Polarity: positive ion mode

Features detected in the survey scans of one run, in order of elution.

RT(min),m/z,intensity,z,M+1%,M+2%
17.40,217.108,3.4e1,-,-,-
17.40,711.653,3.1e1,-,-,-
17.40,399.310,3.0e1,-,-,-
17.40,445.315,3.0e1,-,-,-
17.40,487.371,2.9e1,-,-,-
17.40,102.092,2.7e1,-,-,-
17.40,740.708,2.6e1,-,-,-
17.40,526.431,1.9e1,-,-,-
17.40,465.408,1.7e1,-,-,-
17.41,649.646,5.9e1,-,-,-
17.41,672.640,5.7e1,-,-,-
17.41,600.538,4.1e1,-,-,-
17.41,546.503,4.1e1,-,-,-
17.41,569.588,2.9e1,-,-,-
17.41,512.524,2.9e1,-,-,-
17.41,575.429,2.5e1,-,-,-
17.41,598.525,2.4e1,-,-,-
17.41,531.470,1.9e1,-,-,-
17.41,481.447,1.6e1,-,-,-
17.42,631.598,5.4e1,-,-,-
17.42,665.663,5.1e1,-,-,-
17.42,645.612,4.8e1,-,-,-
17.42,357.269,4.2e1,-,-,-
17.42,724.687,3.8e1,-,-,-
17.42,726.669,3.7e1,-,-,-
17.42,510.498,3.6e1,-,-,-
17.42,313.241,2.8e1,-,-,-
17.42,640.682,2.0e1,-,-,-
17.42,331.211,1.5e1,-,-,-
17.43,581.583,5.3e1,-,-,-
17.43,659.625,5.2e1,-,-,-
17.43,626.658,2.7e1,-,-,-
17.43,728.721,2.4e1,-,-,-
17.43,756.735,2.4e1,-,-,-
17.43,339.351,2.3e1,-,-,-
17.43,366.322,1.8e1,-,-,-
17.43,466.429,1.8e1,-,-,-
17.44,651.655,5.1e1,-,-,-
17.44,492.452,2.3e1,-,-,-
17.44,737.705,2.2e1,-,-,-
17.45,882.493,3.6e1,-,-,-
17.45,498.503,2.7e1,-,-,-
17.45,484.486,2.1e1,-,-,-
17.45,725.414,5.7e1,-,-,-
17.45,655.603,4.4e1,-,-,-
17.45,863.612,4.4e1,-,-,-
17.45,508.491,3.4e1,-,-,-
17.45,523.500,3.1e1,-,-,-
17.45,497.488,2.7e1,-,-,-
17.45,112.091,2.2e1,-,-,-
17.45,555.564,2.2e1,-,-,-
17.45,407.333,1.4e1,-,-,-
17.46,526.531,3.9e1,-,-,-
17.46,699.651,3.5e1,-,-,-
17.46,518.466,2.2e1,-,-,-
17.46,689.515,2.1e1,-,-,-
17.47,535.495,2.8e1,-,-,-
17.47,494.463,2.6e1,-,-,-
17.48,565.553,5.3e1,-,-,-
17.48,583.595,5.1e1,-,-,-
17.48,563.528,4.3e1,-,-,-
17.48,697.647,4.0e1,-,-,-
17.48,718.710,3.7e1,-,-,-
17.48,558.500,2.8e1,-,-,-
17.48,496.487,2.7e1,-,-,-
17.49,623.626,5.9e1,-,-,-
17.49,617.581,5.2e1,-,-,-
17.49,683.635,4.4e1,-,-,-
17.49,547.503,3.5e1,-,-,-
17.49,611.632,3.4e1,-,-,-
17.49,406.337,2.8e1,-,-,-
17.49,725.681,2.6e1,-,-,-
17.49,570.600,2.3e1,-,-,-
17.50,720.709,4.1e1,-,-,-
17.50,685.449,3.2e1,-,-,-
17.50,525.513,2.7e1,-,-,-
17.50,690.669,5.8e1,-,-,-
17.50,595.601,5.4e1,-,-,-
17.50,630.602,5.0e1,-,-,-
17.50,661.470,5.0e1,-,-,-
17.50,673.640,4.8e1,-,-,-
17.50,714.674,4.0e1,-,-,-
17.50,561.508,3.8e1,-,-,-
17.50,533.479,3.3e1,-,-,-
17.50,371.285,2.8e1,-,-,-
17.50,542.563,2.5e1,-,-,-
17.50,685.437,2.4e1,-,-,-
17.50,102.096,1.8e1,-,-,-
17.50,751.710,1.8e1,-,-,-
17.51,600.540,4.9e1,-,-,-
17.51,657.603,4.8e1,-,-,-
17.51,671.625,4.6e1,-,-,-
17.51,553.550,4.5e1,-,-,-
17.51,357.269,4.5e1,-,-,-
17.51,699.641,3.1e1,-,-,-
17.52,684.632,5.2e1,-,-,-
17.52,682.654,4.7e1,-,-,-
17.52,574.527,4.3e1,-,-,-
17.52,567.573,4.1e1,-,-,-
17.52,541.555,2.1e1,-,-,-
17.53,706.686,5.7e1,-,-,-
17.53,661.644,5.1e1,-,-,-
17.53,704.692,5.0e1,-,-,-
17.53,642.586,4.1e1,-,-,-
17.53,556.585,3.2e1,-,-,-
17.53,748.685,3.0e1,-,-,-
17.53,129.989,2.5e1,-,-,-
17.53,492.455,2.5e1,-,-,-
17.53,542.458,2.2e1,-,-,-
17.54,672.637,5.6e1,-,-,-
17.54,686.653,5.3e1,-,-,-
17.54,577.551,5.0e1,-,-,-
17.54,524.516,4.5e1,-,-,-
17.54,615.555,4.4e1,-,-,-
17.54,443.330,3.6e1,-,-,-
17.54,527.528,1.7e1,-,-,-
17.54,341.267,1.6e1,-,-,-
17.54,393.305,1.4e1,-,-,-
17.55,637.632,5.8e1,-,-,-
17.55,649.646,5.8e1,-,-,-
17.55,603.569,5.3e1,-,-,-
17.55,696.673,4.0e1,-,-,-
17.55,599.534,3.4e1,-,-,-
17.55,763.533,2.7e1,-,-,-
17.55,556.465,2.6e1,-,-,-
17.55,722.752,2.2e1,-,-,-
17.55,480.455,2.0e1,-,-,-
17.55,763.764,1.5e1,-,-,-
17.56,644.598,5.1e1,-,-,-
17.56,628.575,4.5e1,-,-,-
17.56,563.518,4.5e1,-,-,-
17.56,539.537,4.1e1,-,-,-
17.56,584.608,3.4e1,-,-,-
17.56,754.688,3.2e1,-,-,-
17.56,719.720,2.5e1,-,-,-
17.56,583.480,1.9e1,-,-,-
17.56,170.099,1.3e1,-,-,-
17.56,625.642,4.3e1,-,-,-
17.56,685.619,3.9e1,-,-,-
17.56,687.634,3.6e1,-,-,-
17.56,750.732,3.5e1,-,-,-
17.56,748.725,3.1e1,-,-,-
17.56,112.088,2.3e1,-,-,-
17.56,709.494,2.1e1,-,-,-
17.57,536.521,5.9e1,-,-,-
17.57,689.654,4.6e1,-,-,-
17.57,560.517,4.6e1,-,-,-
17.57,128.146,2.8e1,-,-,-
17.57,708.509,2.6e1,-,-,-
17.58,641.580,4.3e1,-,-,-
17.58,217.111,3.2e1,-,-,-
17.58,273.171,2.9e1,-,-,-
17.58,512.529,2.9e1,-,-,-
17.59,102.129,4.4e1,-,-,-
17.59,724.702,4.4e1,-,-,-
17.59,413.275,3.4e1,-,-,-
17.59,493.443,2.0e1,-,-,-
17.59,341.272,1.9e1,-,-,-
17.59,778.759,1.7e1,-,-,-
17.60,588.547,5.2e1,-,-,-
17.60,645.610,4.8e1,-,-,-
17.60,697.661,4.2e1,-,-,-
17.60,732.710,4.2e1,-,-,-
17.60,401.297,3.4e1,-,-,-
17.60,304.978,2.5e1,-,-,-
17.60,406.333,2.3e1,-,-,-
17.61,574.531,5.4e1,-,-,-
17.61,736.718,4.0e1,-,-,-
17.61,713.674,2.8e1,-,-,-
17.61,542.452,1.8e1,-,-,-
17.61,261.134,1.5e1,-,-,-
17.61,327.249,1.5e1,-,-,-
17.61,484.494,1.4e1,-,-,-
17.61,702.660,5.4e1,-,-,-
17.61,129.993,4.2e1,-,-,-
17.61,145.989,3.9e1,-,-,-
17.61,709.656,3.2e1,-,-,-
17.61,518.473,2.2e1,-,-,-
17.61,775.746,2.0e1,-,-,-
17.61,399.317,1.9e1,-,-,-
17.61,482.462,1.8e1,-,-,-
17.62,158.969,5.2e1,-,-,-
17.62,708.692,5.0e1,-,-,-
17.62,751.533,4.5e1,-,-,-
17.62,430.922,3.5e1,-,-,-
17.62,766.735,2.9e1,-,-,-
17.62,570.587,2.6e1,-,-,-
17.62,543.472,2.5e1,-,-,-
17.62,494.472,2.2e1,-,-,-
17.62,960.588,1.9e1,-,-,-
17.62,527.546,1.5e1,-,-,-
17.62,173.085,1.1e1,-,-,-
17.63,728.669,4.2e1,-,-,-
17.63,723.678,4.2e1,-,-,-
17.63,430.916,3.4e1,-,-,-
17.63,489.344,3.1e1,-,-,-
17.63,555.573,2.5e1,-,-,-
17.63,673.875,1.2e1,-,-,-
17.64,607.598,5.9e1,-,-,-
17.64,589.549,5.5e1,-,-,-
17.64,567.564,5.2e1,-,-,-
17.64,362.934,3.2e1,-,-,-
17.64,689.540,2.4e1,-,-,-
17.64,584.520,2.3e1,-,-,-
17.65,559.495,3.3e1,-,-,-
17.65,469.928,2.4e1,-,-,-
17.65,508.490,2.4e1,-,-,-
17.66,688.655,5.7e1,-,-,-
17.66,595.595,5.5e1,-,-,-
17.66,655.604,4.4e1,-,-,-
17.66,561.519,3.7e1,-,-,-
17.66,756.692,3.1e1,-,-,-
17.66,725.668,3.0e1,-,-,-
17.66,598.629,2.9e1,-,-,-
17.66,754.696,2.6e1,-,-,-
17.67,562.536,5.9e1,-,-,-
17.67,686.650,4.9e1,-,-,-
17.67,546.491,3.3e1,-,-,-
17.67,532.475,3.2e1,-,-,-
17.67,529.440,2.4e1,-,-,-
17.67,500.528,1.6e1,-,-,-
17.67,685.633,4.8e1,-,-,-
17.67,573.509,3.9e1,-,-,-
17.67,726.677,3.8e1,-,-,-
17.67,763.548,3.4e1,-,-,-
17.67,569.597,2.6e1,-,-,-
17.67,371.284,2.6e1,-,-,-
17.68,628.576,5.3e1,-,-,-
17.68,129.990,4.5e1,-,-,-
17.68,712.665,4.4e1,-,-,-
17.68,521.491,2.9e1,-,-,-
17.68,764.532,2.2e1,-,-,-
17.68,569.473,2.2e1,-,-,-
17.68,273.170,2.1e1,-,-,-
17.68,401.944,1.5e1,-,-,-
17.68,906.754,1.2e1,-,-,-
17.69,614.544,5.0e1,-,-,-
17.69,563.532,4.3e1,-,-,-
17.69,597.613,3.9e1,-,-,-
17.69,735.699,3.7e1,-,-,-
17.69,583.598,3.1e1,-,-,-
17.69,507.462,3.0e1,-,-,-
17.69,691.492,2.5e1,-,-,-
17.69,541.545,2.5e1,-,-,-
17.69,584.500,2.5e1,-,-,-
17.70,706.703,5.4e1,-,-,-
17.70,684.625,4.9e1,-,-,-
17.70,524.523,4.6e1,-,-,-
17.70,548.521,4.2e1,-,-,-
17.70,585.516,3.8e1,-,-,-
17.70,715.658,3.3e1,-,-,-
17.70,445.325,3.3e1,-,-,-
17.70,512.515,3.1e1,-,-,-
17.70,764.727,2.8e1,-,-,-
17.70,505.448,2.4e1,-,-,-
17.70,492.450,2.2e1,-,-,-
17.70,528.545,1.8e1,-,-,-
17.70,135.003,1.3e1,-,-,-
17.71,673.640,5.4e1,-,-,-
17.71,657.610,5.1e1,-,-,-
17.71,687.650,4.9e1,-,-,-
17.71,575.536,4.5e1,-,-,-
17.71,689.675,4.0e1,-,-,-
17.71,406.341,2.5e1,-,-,-
17.71,415.299,2.2e1,-,-,-
17.71,165.118,1.3e1,-,-,-
17.72,338.344,5.8e1,-,-,-
17.72,669.611,5.2e1,-,-,-
17.72,561.507,4.7e1,-,-,-
17.72,537.516,4.7e1,-,-,-
17.72,683.635,4.1e1,-,-,-
17.72,217.108,3.2e1,-,-,-
17.72,429.327,3.1e1,-,-,-
17.72,497.482,2.7e1,-,-,-
17.72,765.519,2.4e1,-,-,-
17.72,530.468,2.1e1,-,-,-
17.72,466.432,2.0e1,-,-,-
17.72,785.708,2.0e1,-,-,-
17.72,551.526,5.2e1,-,-,-
17.72,670.615,5.1e1,-,-,-
17.72,642.590,5.0e1,-,-,-
17.72,722.688,4.2e1,-,-,-
17.72,523.506,3.7e1,-,-,-
17.72,736.705,3.4e1,-,-,-
17.72,555.569,3.2e1,-,-,-
17.72,653.559,2.7e1,-,-,-
17.72,505.456,2.6e1,-,-,-
17.72,753.739,1.7e1,-,-,-
17.72,513.422,1.5e1,-,-,-
17.73,510.504,3.6e1,-,-,-
17.73,508.481,3.5e1,-,-,-
17.73,612.643,3.0e1,-,-,-
17.73,506.470,2.5e1,-,-,-
17.74,561.514,5.0e1,-,-,-
17.74,549.515,4.7e1,-,-,-
17.74,573.518,4.6e1,-,-,-
17.74,697.636,3.6e1,-,-,-
17.74,609.464,2.6e1,-,-,-
17.74,413.275,2.5e1,-,-,-
17.74,473.354,2.5e1,-,-,-
17.75,676.676,6.0e1,-,-,-
17.75,538.534,5.5e1,-,-,-
17.75,563.522,5.1e1,-,-,-
17.75,547.499,4.3e1,-,-,-
17.75,559.504,3.6e1,-,-,-
17.75,523.498,3.4e1,-,-,-
17.75,519.459,3.2e1,-,-,-
17.75,452.406,1.5e1,-,-,-
17.76,581.570,5.6e1,-,-,-
17.76,601.541,5.2e1,-,-,-
17.76,600.549,4.5e1,-,-,-
17.76,522.498,4.1e1,-,-,-
17.76,743.667,3.1e1,-,-,-
17.76,520.480,3.0e1,-,-,-
17.76,496.481,3.0e1,-,-,-
17.76,663.461,2.9e1,-,-,-
17.76,532.480,2.9e1,-,-,-
17.77,524.512,5.3e1,-,-,-
17.77,685.634,4.1e1,-,-,-
17.77,669.600,4.1e1,-,-,-
17.77,679.681,3.9e1,-,-,-
17.77,738.684,3.8e1,-,-,-
17.77,557.481,3.8e1,-,-,-
17.77,746.730,2.7e1,-,-,-
17.77,517.442,2.6e1,-,-,-
17.77,765.717,2.2e1,-,-,-
17.77,861.683,2.0e1,-,-,-
17.77,562.532,5.7e1,-,-,-
17.77,581.577,5.4e1,-,-,-
17.77,766.708,2.3e1,-,-,-
17.77,487.394,2.1e1,-,-,-
17.78,560.521,4.5e1,-,-,-
17.78,671.622,4.3e1,-,-,-
17.78,719.706,3.1e1,-,-,-
17.78,558.508,2.9e1,-,-,-
17.78,136.025,1.3e1,-,-,-
17.79,641.588,5.0e1,-,-,-
17.81,697.605,2.2e1,-,-,-
17.82,152.958,4.2e1,-,-,-
17.82,389.820,3.2e1,-,-,-
17.82,180.967,2.5e1,-,-,-
17.83,109.969,3.0e1,-,-,-
17.83,108.964,2.6e1,-,-,-
17.83,201.980,4.5e1,-,-,-
17.83,399.818,2.8e1,-,-,-
17.83,508.709,2.5e1,-,-,-
17.83,572.672,2.2e1,-,-,-
17.84,370.838,4.9e1,-,-,-
17.84,140.960,4.2e1,-,-,-
17.85,130.012,2.7e1,-,-,-
17.85,163.995,2.6e1,-,-,-
17.86,149.991,1.3e1,-,-,-
17.87,212.884,2.3e1,-,-,-
17.87,166.984,2.1e1,-,-,-
17.88,353.837,5.2e1,-,-,-
17.88,156.970,4.7e1,-,-,-
17.88,314.823,3.2e1,-,-,-
17.88,446.716,3.0e1,-,-,-
17.88,217.868,2.8e1,-,-,-
17.88,342.814,2.7e1,-,-,-
17.88,525.686,2.0e1,-,-,-
17.88,534.644,1.4e1,-,-,-
17.88,396.748,3.9e1,-,-,-
17.88,212.892,2.9e1,-,-,-
17.88,448.712,1.6e1,-,-,-
17.88,436.698,1.3e1,-,-,-
17.89,174.960,5.0e1,-,-,-
17.89,214.901,1.8e1,-,-,-
17.90,137.993,2.4e1,-,-,-
17.91,293.861,4.1e1,-,-,-
17.91,398.755,1.4e1,-,-,-
17.92,300.900,3.6e1,-,-,-
17.92,421.793,2.4e1,-,-,-
17.92,375.799,1.5e1,-,-,-
17.92,108.966,1.4e1,-,-,-
17.92,346.810,1.3e1,-,-,-
17.92,508.716,1.3e1,-,-,-
17.93,420.793,3.2e1,-,-,-
17.93,153.956,1.8e1,-,-,-
17.94,149.958,4.4e1,-,-,-
17.94,294.861,2.1e1,-,-,-
17.94,102.017,1.8e1,-,-,-
17.94,158.008,3.1e1,-,-,-
17.94,165.991,2.4e1,-,-,-
17.94,301.900,2.2e1,-,-,-
17.94,127.457,1.7e1,-,-,-
17.95,146.978,2.1e1,-,-,-
17.95,176.974,1.9e1,-,-,-
17.96,145.937,4.7e1,-,-,-
17.96,304.896,4.1e1,-,-,-
17.96,299.907,3.1e1,-,-,-
17.96,184.993,3.1e1,-,-,-
17.96,155.986,2.6e1,-,-,-
17.96,217.860,1.9e1,-,-,-
17.97,262.864,3.1e1,-,-,-
17.97,305.896,1.7e1,-,-,-
17.97,124.959,1.3e1,-,-,-
17.98,187.960,1.8e1,-,-,-
17.98,160.971,1.7e1,-,-,-
17.99,110.519,4.0e1,-,-,-
